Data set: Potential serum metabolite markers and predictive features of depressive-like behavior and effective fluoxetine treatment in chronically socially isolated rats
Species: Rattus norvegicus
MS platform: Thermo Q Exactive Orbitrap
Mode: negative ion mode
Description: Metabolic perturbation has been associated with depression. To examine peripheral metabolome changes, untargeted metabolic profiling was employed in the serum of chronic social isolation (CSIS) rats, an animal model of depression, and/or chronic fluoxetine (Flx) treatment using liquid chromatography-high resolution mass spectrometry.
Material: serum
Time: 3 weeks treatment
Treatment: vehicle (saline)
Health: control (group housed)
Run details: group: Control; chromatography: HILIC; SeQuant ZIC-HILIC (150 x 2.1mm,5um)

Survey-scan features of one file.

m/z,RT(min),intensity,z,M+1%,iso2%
260.0771,5.71,1.7e4,-,-,-
555.1271,5.71,1.6e4,-,-,-
110.0009,5.71,1.4e4,-,-,-
307.9845,5.71,9.9e3,-,-,-
68.0142,5.71,8.9e3,-,-,-
91.0043,5.77,4.9e5,-,-,-
308.1172,5.77,3.0e5,1,14,5
126.9372,5.77,2.5e5,1,3,-
231.0988,5.77,2.5e5,1,10,-
533.1441,5.77,1.4e5,-,-,-
567.1289,5.77,1.1e5,-,-,-
473.1806,5.77,9.6e4,-,-,-
507.1651,5.77,6.3e4,-,-,-
236.9714,5.77,6.1e4,-,-,-
470.3485,5.77,5.8e4,-,-,-
263.0228,5.77,2.0e4,-,-,-
466.2039,5.77,1.6e4,-,-,-
294.0942,5.77,1.4e4,-,-,-
287.0775,5.77,9.2e3,-,-,-
124.0164,5.77,8.8e3,-,-,-
116.9222,5.77,8.6e3,-,-,-
232.9764,5.82,5.3e5,1,8,-
389.1201,5.82,3.1e5,1,18,-
619.2720,5.82,1.6e5,1,29,-
282.1345,5.82,1.3e5,1,18,-
235.0686,5.82,1.2e5,-,-,-
336.1518,5.82,1.2e5,-,-,-
206.0827,5.82,1.1e5,-,-,-
155.0473,5.82,8.7e4,-,-,-
362.1011,5.82,7.9e4,-,-,-
208.0621,5.82,7.0e4,-,-,-
653.2566,5.82,5.9e4,-,-,-
153.0205,5.82,5.4e4,-,-,-
144.0830,5.82,4.7e4,-,-,-
311.0771,5.82,4.4e4,-,-,-
186.0931,5.82,4.3e4,-,-,-
109.0308,5.82,4.1e4,-,-,-
276.0181,5.82,3.5e4,-,-,-
807.4277,5.82,3.1e4,-,-,-
399.1477,5.82,2.9e4,-,-,-
502.1569,5.82,2.6e4,-,-,-
107.0247,5.82,2.3e4,-,-,-
411.1019,5.82,2.2e4,-,-,-
364.0165,5.82,1.9e4,-,-,-
156.0062,5.82,1.2e4,-,-,-
119.0514,5.82,8.4e3,-,-,-
89.0339,5.88,3.4e4,-,-,-
236.0525,5.88,2.5e4,-,-,-
209.0131,5.88,1.9e4,-,-,-
164.0727,5.88,1.5e4,-,-,-
211.0465,5.88,1.3e4,-,-,-
203.0376,5.94,1.9e5,1,8,-
444.3329,5.94,7.7e4,-,-,-
219.0321,5.94,6.7e4,-,-,-
217.0529,5.94,4.2e4,-,-,-
99.9267,5.94,3.2e4,-,-,-
773.5342,5.94,2.2e4,-,-,-
218.0357,5.94,2.0e4,-,-,-
745.5030,5.94,1.9e4,-,-,-
188.0935,5.94,1.6e4,-,-,-
292.0862,5.94,1.5e4,-,-,-
424.1431,5.94,1.4e4,-,-,-
113.9901,5.94,1.3e4,-,-,-
269.9474,5.94,1.2e4,-,-,-
124.9727,5.94,1.1e4,-,-,-
108.0467,5.94,1.1e4,-,-,-
188.0360,5.99,3.0e5,-,-,-
89.0224,5.99,2.6e5,-,-,-
251.0860,5.99,1.9e5,1,13,-
805.4166,5.99,1.5e5,1,35,-
204.0518,5.99,1.3e5,-,-,-
332.0734,5.99,6.5e4,-,-,-
185.0574,5.99,5.9e4,-,-,-
137.0368,5.99,5.8e4,-,-,-
190.0729,5.99,5.1e4,-,-,-
305.0545,5.99,3.8e4,-,-,-
261.0726,5.99,3.6e4,-,-,-
747.5195,5.99,2.6e4,1,52,-
233.0477,5.99,1.9e4,-,-,-
472.0784,5.99,1.9e4,-,-,-
137.9878,5.99,1.3e4,-,-,-
144.1040,5.99,1.2e4,-,-,-
231.9924,5.99,1.1e4,-,-,-
172.0624,5.99,8.3e3,-,-,-
103.0411,6.05,3.5e5,-,-,-
144.0465,6.05,3.2e5,-,-,-
510.2301,6.05,2.0e5,1,23,-
301.0563,6.05,2.0e5,1,25,-
280.0784,6.05,1.5e5,-,-,-
347.0983,6.05,1.3e5,-,-,-
481.1828,6.05,6.5e4,-,-,-
315.0834,6.05,4.9e4,-,-,-
454.0441,6.05,4.4e4,-,-,-
138.0320,6.05,4.1e4,-,-,-
173.0939,6.05,3.3e4,-,-,-
253.0600,6.05,2.9e4,-,-,-
199.0730,6.05,2.8e4,-,-,-
61.9864,6.05,2.7e4,-,-,-
391.1248,6.05,2.2e4,-,-,-
389.1611,6.05,1.9e4,-,-,-
